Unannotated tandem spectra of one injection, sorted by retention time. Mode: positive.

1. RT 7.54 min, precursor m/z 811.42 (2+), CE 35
**LARGE [over 50%]** 736.57 / 680.08
**MEDIUM [15 to 50%]** 666.11 / 1164.50 / 722.60 / 737.43 / 788.06
**SMALL [up to 15%]** 1165.49 / 680.98 / 1221.51 / 793.21 / 1222.51 / 1065.39 / 727.64 / 794.03 / 723.49 / 1066.35 / 788.90 / 1166.44 / 994.34 / 666.93 / 1223.51 / 308.18 / 995.38 / 728.50 / 657.49 / 671.09 / 1136.40

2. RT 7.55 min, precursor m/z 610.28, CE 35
**LARGE [over 50%]** 397.20 / 448.13
**MEDIUM [15 to 50%]** 449.16 / 398.19 / 577.22 / 195.12
**SMALL [up to 15%]** 436.11 / 365.22 / 368.18 / 236.17 / 578.31 / 366.30 / 434.30 / 174.17 / 592.19 / 224.22 / 192.23 / 336.14 / 380.23 / 591.30 / 348.28 / 437.21 / 404.25 / 353.33 / 369.31 / 196.20 / 413.32 / 322.12

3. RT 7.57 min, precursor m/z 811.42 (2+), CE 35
**LARGE [over 50%]** 680.09 / 736.97 / 736.21
**MEDIUM [15 to 50%]** 1164.46 / 722.63 / 1165.50 / 666.59 / 788.09 / 681.01
**SMALL [up to 15%]** 665.84 / 1222.46 / 1221.39 / 793.78 / 1066.40 / 1065.40 / 728.08 / 994.34 / 723.55 / 788.86 / 1166.45 / 792.95 / 995.35 / 1223.50 / 727.26 / 533.42 / 737.98 / 308.19 / 439.28

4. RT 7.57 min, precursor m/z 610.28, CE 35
**LARGE [over 50%]** 397.20 / 448.18
**MEDIUM [15 to 50%]** 577.24 / 449.28 / 398.27 / 195.10 / 436.02
**SMALL [up to 15%]** 365.22 / 368.14 / 578.27 / 236.15 / 366.28 / 174.11 / 437.21 / 592.19 / 224.13 / 369.26 / 336.23 / 192.25 / 591.26 / 196.11 / 404.16 / 434.12 / 348.33 / 413.19 / 380.19 / 337.23 / 288.17

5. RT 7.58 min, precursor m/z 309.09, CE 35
**LARGE [over 50%]** 179.10
**MEDIUM [15 to 50%]** 162.10 / 233.02
**SMALL [up to 15%]** 180.03 / 290.13 / 144.16 / 291.21 / 163.22 / 116.17 / 130.16 / 234.09 / 272.08 / 244.01 / 245.11 / 299.57 / 280.10

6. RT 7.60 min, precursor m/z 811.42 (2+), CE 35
**LARGE [over 50%]** 736.59 / 680.10
**MEDIUM [15 to 50%]** 666.04 / 737.45 / 788.11 / 1164.43 / 1165.45
**SMALL [up to 15%]** 681.00 / 722.61 / 1221.49 / 727.80 / 793.63 / 1065.36 / 1222.56 / 1066.40 / 788.87 / 666.96 / 723.48 / 995.41 / 1166.48 / 994.46 / 1223.48 / 671.41 / 308.25 / 609.26 / 1067.48 / 456.30 / 714.45

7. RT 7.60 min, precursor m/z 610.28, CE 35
**LARGE [over 50%]** 448.15 / 397.23
**MEDIUM [15 to 50%]** 398.30 / 449.27 / 577.24 / 195.12
**SMALL [up to 15%]** 365.29 / 436.13 / 368.14 / 236.11 / 578.23 / 366.22 / 591.25 / 174.21 / 592.25 / 380.17 / 336.30 / 437.19 / 224.12 / 196.20 / 369.29 / 348.35 / 560.22 / 192.13 / 434.21 / 413.33 / 404.20 / 237.10

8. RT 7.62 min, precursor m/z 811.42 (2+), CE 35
**LARGE [over 50%]** 736.56 / 680.01
**MEDIUM [15 to 50%]** 1164.46 / 666.13 / 722.64 / 737.38
**SMALL [up to 15%]** 1165.55 / 788.44 / 1221.54 / 680.83 / 1222.53 / 1065.37 / 787.74 / 1066.43 / 792.95 / 727.62 / 994.38 / 666.91 / 793.89 / 723.51 / 308.26 / 1166.50 / 995.37 / 681.43 / 728.52 / 1223.53 / 738.02 / 1067.43

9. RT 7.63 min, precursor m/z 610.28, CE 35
**LARGE [over 50%]** 448.15 / 397.18
**MEDIUM [15 to 50%]** 449.14 / 398.22 / 577.24 / 195.10
**SMALL [up to 15%]** 436.03 / 365.22 / 368.23 / 236.11 / 578.35 / 366.23 / 592.22 / 224.25 / 174.21 / 434.17 / 192.26 / 348.33 / 413.32 / 591.16 / 336.18 / 380.29 / 369.27 / 560.30 / 437.06 / 337.27 / 404.14 / 196.19

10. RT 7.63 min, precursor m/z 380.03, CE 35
**LARGE [over 50%]** 311.96
**MEDIUM [15 to 50%]** 311.15
**SMALL [up to 15%]** 309.98

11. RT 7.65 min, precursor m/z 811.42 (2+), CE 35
**LARGE [over 50%]** 736.58
**MEDIUM [15 to 50%]** 680.44 / 679.71 / 666.05 / 1164.46 / 737.45 / 1165.49 / 788.16
**SMALL [up to 15%]** 722.60 / 1221.49 / 1222.52 / 1065.45 / 723.39 / 727.70 / 793.04 / 1066.42 / 793.86 / 994.41 / 1166.55 / 666.92 / 995.39 / 728.51 / 308.13 / 681.50 / 1223.52 / 789.19 / 538.22 / 421.20

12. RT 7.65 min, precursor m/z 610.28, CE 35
**LARGE [over 50%]** 448.21 / 397.21
**MEDIUM [15 to 50%]** 449.20 / 398.24 / 577.29 / 195.11
**SMALL [up to 15%]** 365.12 / 436.18 / 368.23 / 236.20 / 578.32 / 366.24 / 592.35 / 174.14 / 369.30 / 196.12 / 437.19 / 336.27 / 224.14 / 434.29 / 348.11 / 413.21 / 192.20 / 591.27 / 404.31 / 337.10 / 354.22 / 380.26

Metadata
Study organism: Spinacia oleracea
Mass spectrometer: LTQ-FT (Thermo Fisher Scientific)
Sample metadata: tissue: leaf; organism: Spinacia oleracea; treatment: normal film
